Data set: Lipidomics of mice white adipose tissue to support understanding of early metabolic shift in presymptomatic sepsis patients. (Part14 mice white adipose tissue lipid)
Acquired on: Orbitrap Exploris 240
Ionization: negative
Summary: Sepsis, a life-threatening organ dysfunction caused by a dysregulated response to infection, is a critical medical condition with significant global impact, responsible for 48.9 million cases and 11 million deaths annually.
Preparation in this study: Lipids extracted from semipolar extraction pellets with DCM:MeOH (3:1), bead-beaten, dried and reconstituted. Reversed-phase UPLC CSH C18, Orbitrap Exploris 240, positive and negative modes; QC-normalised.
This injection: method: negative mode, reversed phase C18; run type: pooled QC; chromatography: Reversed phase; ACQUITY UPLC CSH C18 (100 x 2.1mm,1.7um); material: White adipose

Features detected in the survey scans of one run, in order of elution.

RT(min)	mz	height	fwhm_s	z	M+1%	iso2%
0.89	425.053	3.5e5	6	-	-	-
0.89	397.001	3.5e5	3	-	-	-
0.89	413.003	2.9e5	4	-	-	-
0.90	388.155	2.2e6	4	1	22	-
0.90	441.937	1.4e6	5	1	30	-
0.90	606.057	6.8e5	4	1	49	40
0.90	697.127	5.8e5	3	1	55	-
0.90	740.042	5.7e5	3	-	-	-
0.90	651.122	5.3e5	3	1	61	41
0.90	716.053	5.1e5	3	1	69	86
0.90	741.042	5.0e5	3	-	-	-
0.90	479.029	3.6e5	4	-	-	-
0.91	497.954	5.8e5	10	1	39	63
0.92	209.013	1.2e6	3	-	-	-
0.92	666.059	9.5e5	3	1	63	50
0.92	423.927	5.9e5	3	1	29	86
0.93	415.032	2.1e6	4	1	27	15
0.93	433.956	1.5e6	4	1	32	57
0.93	443.985	8.9e5	4	1	32	-
0.94	219.845	3.3e5	8	-	-	-
0.94	562.315	3.0e5	5	1	23	-
0.95	473.074	4.2e5	5	1	28	-
0.96	256.955	5.0e5	9	-	-	-
0.98	224.027	5.3e5	6	1	12	-
0.98	210.950	5.1e5	10	-	-	-
0.98	225.025	4.3e5	5	-	-	-
0.99	537.931	6.3e5	5	1	40	54
0.99	547.960	4.5e5	6	1	43	22
1.00	551.983	1.8e6	5	1	42	65
1.00	562.012	1.6e6	5	1	47	30
1.00	533.058	1.4e6	5	1	37	27
1.00	612.330	7.1e5	5	1	32	-
1.00	519.006	5.5e5	6	1	40	30
1.00	501.904	3.9e5	4	-	-	-
1.01	497.910	1.7e6	4	1	32	76
1.01	517.968	1.4e6	4	1	37	24
1.01	740.042	1.4e6	3	1	64	48
1.02	359.084	2.0e6	6	1	23	13
1.02	716.052	1.2e6	3	1	54	70
1.02	651.122	7.8e5	3	1	40	26
1.02	401.052	4.0e5	5	-	-	-
1.02	349.055	3.5e5	3	-	-	-
1.02	678.080	3.2e5	3	-	-	-
1.04	756.072	2.9e6	3	1	73	47
1.04	524.278	1.3e6	3	1	28	-
1.04	816.040	8.8e5	4	1	72	62
1.04	565.012	7.8e5	6	-	-	-
1.04	475.052	6.0e5	3	-	-	-
1.04	579.064	4.2e5	6	-	-	-
1.04	295.228	3.9e5	6	-	-	-
1.04	583.937	3.0e5	3	-	-	-
1.05	533.997	1.8e6	3	1	40	25
1.05	588.330	1.2e6	6	1	27	-
1.05	894.039	5.9e5	3	-	-	-
1.05	477.050	4.4e5	5	-	-	-
1.05	551.914	3.8e5	5	-	-	-
1.05	789.145	3.1e5	3	-	-	-
1.05	573.032	3.1e5	5	-	-	-
1.05	549.916	3.1e5	4	-	-	-
1.05	910.073	2.9e5	3	-	-	-
1.05	850.125	2.8e5	3	-	-	-
1.06	449.043	2.6e6	3	1	46	12
1.06	203.087	1.8e6	4	-	-	-
1.06	599.060	1.8e6	3	1	52	35
1.06	521.082	1.6e6	3	1	43	-
1.06	671.099	1.5e6	3	1	68	49
1.06	393.070	1.4e6	3	-	-	-
1.06	345.032	1.2e6	3	-	-	-
1.06	317.037	1.1e6	3	-	-	-
1.06	439.077	9.6e5	3	-	-	-
1.06	431.031	8.0e5	3	1	30	26
1.06	906.089	6.8e5	4	1	90	63
1.06	375.024	6.1e5	3	-	-	-
1.06	203.074	5.3e5	5	-	-	-
1.06	495.049	4.3e5	3	-	-	-
1.06	201.071	3.9e5	5	-	-	-
1.06	227.494	3.1e5	5	-	-	-
1.06	447.063	3.1e5	7	-	-	-
1.07	564.330	1.9e6	6	1	29	-
1.07	801.138	1.5e6	3	1	80	-
1.07	867.071	1.3e6	3	-	-	-
1.07	517.935	1.1e6	5	-	-	-
1.07	470.020	8.7e5	4	1	43	-
1.07	452.072	8.1e5	3	1	33	-
1.07	538.314	4.4e5	7	-	-	-
1.07	516.025	3.5e5	4	-	-	-
1.07	423.073	3.0e5	4	-	-	-
1.08	845.165	1.7e6	4	1	51	46
1.08	826.117	7.1e5	4	1	63	-
1.08	475.071	3.6e5	5	-	-	-
1.08	445.084	3.4e5	6	-	-	-
1.10	864.090	1.5e6	5	1	76	-
1.10	500.278	1.3e6	3	-	-	-
1.10	814.060	1.0e6	5	1	67	-
1.10	582.002	9.5e5	5	1	55	29
1.10	221.155	8.7e5	3	-	-	-
1.10	339.200	3.8e5	9	-	-	-
1.10	546.074	2.9e5	5	-	-	-
1.11	571.973	8.2e5	6	1	56	59
1.11	530.024	8.0e5	5	1	45	-
